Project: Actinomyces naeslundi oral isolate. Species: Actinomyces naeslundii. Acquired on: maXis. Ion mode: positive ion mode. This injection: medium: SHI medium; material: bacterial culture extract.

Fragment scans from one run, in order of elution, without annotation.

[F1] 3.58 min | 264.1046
strong (>30%): 94.0067 120.0788 128.0430 151.0447 165.0514 199.0600 208.0872 228.0758 245.1263 262.1010

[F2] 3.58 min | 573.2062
strong (>30%): 283.0750 301.0831 319.0942 329.0791 330.0818 347.0898
medium (5-30%): 131.9388 284.0757 327.2272 474.0700

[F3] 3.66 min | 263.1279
strong (>30%): 263.1240
medium (5-30%): 119.0466 135.9302 136.0694 149.0449 192.9950 202.0653 205.0798 216.0832 261.1290

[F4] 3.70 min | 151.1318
strong (>30%): 134.0971 135.1041
medium (5-30%): 110.0105 120.0806 121.0837 131.9983 132.0852 136.1070 139.0267 151.1292

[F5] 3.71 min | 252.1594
strong (>30%): 252.1574
medium (5-30%): 142.9946 192.0011 198.9346 208.0011 215.9984 217.0674 219.1217 225.0384 233.1592

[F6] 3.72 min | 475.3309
strong (>30%): 140.0753 158.9220 226.9741 240.0900 302.1130 340.0944 406.0541 419.9219 432.0718 455.9944

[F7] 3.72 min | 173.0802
strong (>30%): 160.0534 169.0583
medium (5-30%): 116.9767 120.0445 128.0407 142.0395 150.0111 151.0449 152.0532 159.1102

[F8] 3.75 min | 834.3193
strong (>30%): 317.0580 345.0519 346.0684 364.0795 590.1898 591.1910
medium (5-30%): 301.0832 319.0948 344.0504 545.1688

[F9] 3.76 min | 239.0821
strong (>30%): 120.0800 192.1006
medium (5-30%): 93.0694 103.0533 121.0819 135.0985 154.0738 164.0355 166.0868 195.1549

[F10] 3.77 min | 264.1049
strong (>30%): 264.1016
medium (5-30%): 120.0803 160.0499 245.1280
weak (<5%): 138.0571 151.0454 154.0741 169.0565 199.0618 228.0810

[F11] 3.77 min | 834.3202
strong (>30%): 346.0688 364.0797 590.1896
medium (5-30%): 283.0743 301.0841 319.0952 345.0515 347.0710 365.0838 591.1923

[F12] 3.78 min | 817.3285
strong (>30%): 319.0946 329.0787 347.0915 573.2003
medium (5-30%): 283.0761 301.0847 330.0876 348.1001 527.1932 574.2057

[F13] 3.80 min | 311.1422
strong (>30%): 107.0504 113.0272 114.0404 120.0810 136.0752 205.0981 283.1444
medium (5-30%): 166.0527 274.2093 293.0771

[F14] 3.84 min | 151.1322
strong (>30%): 135.1035
medium (5-30%): 97.9922 106.0618 116.1152 120.0800 132.0029 134.0957 148.1171 151.1297
weak (<5%): 133.0912

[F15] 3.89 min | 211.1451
strong (>30%): 113.0328 140.1428 163.1201 185.1624 209.1286 211.1451
medium (5-30%): 125.9870 130.9964 175.1130 193.0365

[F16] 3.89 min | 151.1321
strong (>30%): 134.0963 135.1034
medium (5-30%): 120.0795 121.0847 132.0036 136.1079 151.1306
weak (<5%): 118.0663 119.0740 135.0777

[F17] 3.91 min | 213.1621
strong (>30%): 140.1419 185.1648 213.1587
medium (5-30%): 112.0771 113.0351 114.0922 168.1366 186.1679
weak (<5%): 91.0548 96.0750

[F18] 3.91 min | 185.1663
strong (>30%): 101.9463 138.0242 138.9798 139.9882 141.9579 143.9982 144.0691 153.0728 155.9778 173.1381

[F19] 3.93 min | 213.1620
strong (>30%): 140.1440 213.1590
medium (5-30%): 113.0340 114.0400 125.9862 141.1427 178.0803 182.1266 185.1667 211.1402

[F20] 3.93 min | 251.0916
strong (>30%): 249.1109 251.0881
medium (5-30%): 123.0923 151.0487 174.1346 179.0350 191.0657 199.1563 204.0618 241.1549

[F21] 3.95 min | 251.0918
strong (>30%): 144.0411 166.9411 167.9223 168.9347 170.0099 192.9452 204.1385 218.8654 227.0370 233.9224

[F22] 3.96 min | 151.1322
strong (>30%): 134.0959 135.1033 151.1307
medium (5-30%): 110.0063 118.0619 120.0788 121.0834 128.0226 132.0024 136.1055

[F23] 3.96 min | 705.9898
strong (>30%): 644.0062
medium (5-30%): 305.9577 397.0293 424.9610 456.1004 551.5342 602.0084 622.0215 645.0064 646.0080

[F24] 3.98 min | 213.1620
strong (>30%): 140.1445 213.1593
medium (5-30%): 114.0913 168.1370 169.1425 185.1645
weak (<5%): 141.1456 154.0747 157.0982 186.1694

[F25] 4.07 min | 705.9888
strong (>30%): 644.0092
medium (5-30%): 377.9174 518.0020 518.9718 582.0165 583.0306 615.9412 645.0040 645.0530 705.9783

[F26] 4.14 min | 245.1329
strong (>30%): 197.1279
medium (5-30%): 101.0696 113.1079 141.1070 169.1337 189.1302 196.9884 198.1293 210.1420 245.1295

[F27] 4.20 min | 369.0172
strong (>30%): 130.0627 185.9685 211.0604 285.0410 309.1722 313.1180 315.0861 339.9966 349.0099 360.0129

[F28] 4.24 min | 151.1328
strong (>30%): 134.0960 135.1041 136.1068 151.1302
medium (5-30%): 105.0700 118.9176 120.0827 124.0148 128.0046 149.1202

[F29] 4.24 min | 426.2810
strong (>30%): 181.0986
medium (5-30%): 182.0943 220.9667 275.9222 339.9841 353.0573 383.1789 403.2316 405.1241 426.2750

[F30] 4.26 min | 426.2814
strong (>30%): 125.0707 181.0945 426.2780
medium (5-30%): 154.1043 182.0994 215.0255 242.1511 328.0184 407.2539 413.4866

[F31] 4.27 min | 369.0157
strong (>30%): 178.0617 187.9195 190.9490 210.0324 222.9741 232.9889 286.9831 342.1231 349.0043 351.0968

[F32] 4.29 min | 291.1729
strong (>30%): 132.0816 178.0860
medium (5-30%): 132.9305 150.9509 180.0937 204.0362 212.9526 251.0893 268.9682 291.1712

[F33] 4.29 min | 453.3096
strong (>30%): 154.1570 211.1796 215.1392 453.3077
medium (5-30%): 155.1202 195.1473 239.1729 319.9764 340.2202 354.7383

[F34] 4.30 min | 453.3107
strong (>30%): 154.1564 195.1466 211.1794 215.1368 453.3044
medium (5-30%): 127.0882 212.1779 216.1488 223.1416 239.1733

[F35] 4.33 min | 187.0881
strong (>30%): 187.0851
medium (5-30%): 91.0529 115.9640 125.0943 132.0783 159.0916 160.0774 166.0757 169.0822 171.0995

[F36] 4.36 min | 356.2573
strong (>30%): 154.1575 243.1706 356.2545
medium (5-30%): 112.1114 155.1600 197.1661 211.1854 239.1730 244.1711 338.2495

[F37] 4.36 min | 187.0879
strong (>30%): 187.0845
medium (5-30%): 116.9489 125.0935 131.0608 140.1459 145.0154 155.0595 169.0797 171.1006 181.9520

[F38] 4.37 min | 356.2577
strong (>30%): 154.1596 243.1700 356.2537
medium (5-30%): 98.0937 144.0970 197.1632 211.1785 239.1743 244.1708 331.2099

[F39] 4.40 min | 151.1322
strong (>30%): 134.0955 135.1044 151.1293
medium (5-30%): 106.0688 110.9770 120.0792 122.0611 128.0249 136.1057 148.1085

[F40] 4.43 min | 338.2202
strong (>30%): 338.2165
medium (5-30%): 174.0033 228.8879 235.1721 256.2622 278.1846 279.1885 318.0676 324.0656 325.1305

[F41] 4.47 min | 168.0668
strong (>30%): 168.0655
medium (5-30%): 116.0465 122.0617 125.9884 140.9481 144.0005 146.9964 150.0557 150.1914 157.0334

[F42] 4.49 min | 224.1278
strong (>30%): 224.1254
medium (5-30%): 101.9481 114.9194 116.0528 135.0938 141.9659 153.0857 155.0198 180.9842 210.0439

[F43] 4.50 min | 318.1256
strong (>30%): 318.1217
medium (5-30%): 153.0611 154.0648 158.0776 172.0974 182.0857 199.0636 252.9375 278.0952 316.1566

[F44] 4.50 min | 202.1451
strong (>30%): 132.0999
medium (5-30%): 113.1322 122.9478 131.0603 133.1024 148.0383 156.1405 163.9487 176.9772 202.1461

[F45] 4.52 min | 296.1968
strong (>30%): 236.1614
medium (5-30%): 155.1138 186.0473 199.0882 237.1684 239.2358 257.2467 270.9564 273.9021 296.1927

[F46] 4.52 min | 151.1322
strong (>30%): 134.0959 135.1036 151.1303
medium (5-30%): 106.0625 120.0801 128.0069 132.0038 136.1045
weak (<5%): 117.0542 149.0644

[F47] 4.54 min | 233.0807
strong (>30%): 91.0567 102.9673 130.0665 148.1281 157.0759 195.0548 197.0863 200.0956 210.9478 224.0036

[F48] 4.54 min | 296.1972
strong (>30%): 236.1627
medium (5-30%): 197.9730 214.9176 237.1608 250.9443 257.2486 257.9888 263.1545 275.2687 296.1970

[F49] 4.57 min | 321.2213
strong (>30%): 139.9952 148.9016 164.9007 189.1055 252.0616 257.1296 276.1950 282.0219 298.8770 304.1866

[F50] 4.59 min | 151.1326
strong (>30%): 135.1042
medium (5-30%): 110.0106 115.0518 120.0807 132.0048 134.0962 136.1080 151.1302
weak (<5%): 96.0808 107.9930

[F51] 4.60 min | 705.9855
strong (>30%): 644.0086 645.0150
medium (5-30%): 135.0037 166.0117 292.9203 342.1895 407.0854 561.5677 602.0225 705.9821

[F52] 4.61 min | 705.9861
strong (>30%): 644.0081
medium (5-30%): 284.0408 325.2239 396.6805 397.0929 406.1783 602.0580 604.1249 607.2056 645.0074

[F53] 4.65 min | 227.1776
strong (>30%): 227.1745
medium (5-30%): 98.9738 101.9479 125.0654 154.1582 161.9115 182.1535 199.1817 200.1828 211.1675

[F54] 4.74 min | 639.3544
strong (>30%): 132.0786 201.1397 241.1458 257.1276 395.2367 562.0093 570.9114 585.9114 603.0349 639.3480

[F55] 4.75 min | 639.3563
strong (>30%): 201.1334 639.3503
medium (5-30%): 229.1404 256.9670 287.9045 342.0756 362.9381 421.8696 427.2496 602.0186

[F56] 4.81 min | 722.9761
strong (>30%): 644.0109
medium (5-30%): 181.1022 259.0576 351.0300 398.1884 507.1708 511.0910 632.9095 645.0067 717.9659

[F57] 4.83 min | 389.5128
strong (>30%): 150.0257 183.0879 197.1254 275.8927 328.9818 339.0053 349.0031 358.0004 360.0097 366.9986

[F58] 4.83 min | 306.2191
strong (>30%): 289.1890 306.2171
medium (5-30%): 135.0893 243.1841 261.1936 262.9383 271.1749 288.2041 290.1933 304.1088

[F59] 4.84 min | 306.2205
strong (>30%): 289.1923 306.2168
medium (5-30%): 137.0722 144.0771 162.0280 162.0762 163.0861 243.1875 261.1985 271.1786

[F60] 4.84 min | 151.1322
strong (>30%): 135.1041
medium (5-30%): 133.0086 134.0970 136.1072 151.1310
weak (<5%): 90.9770 108.0738 119.0762 132.0051 135.0199
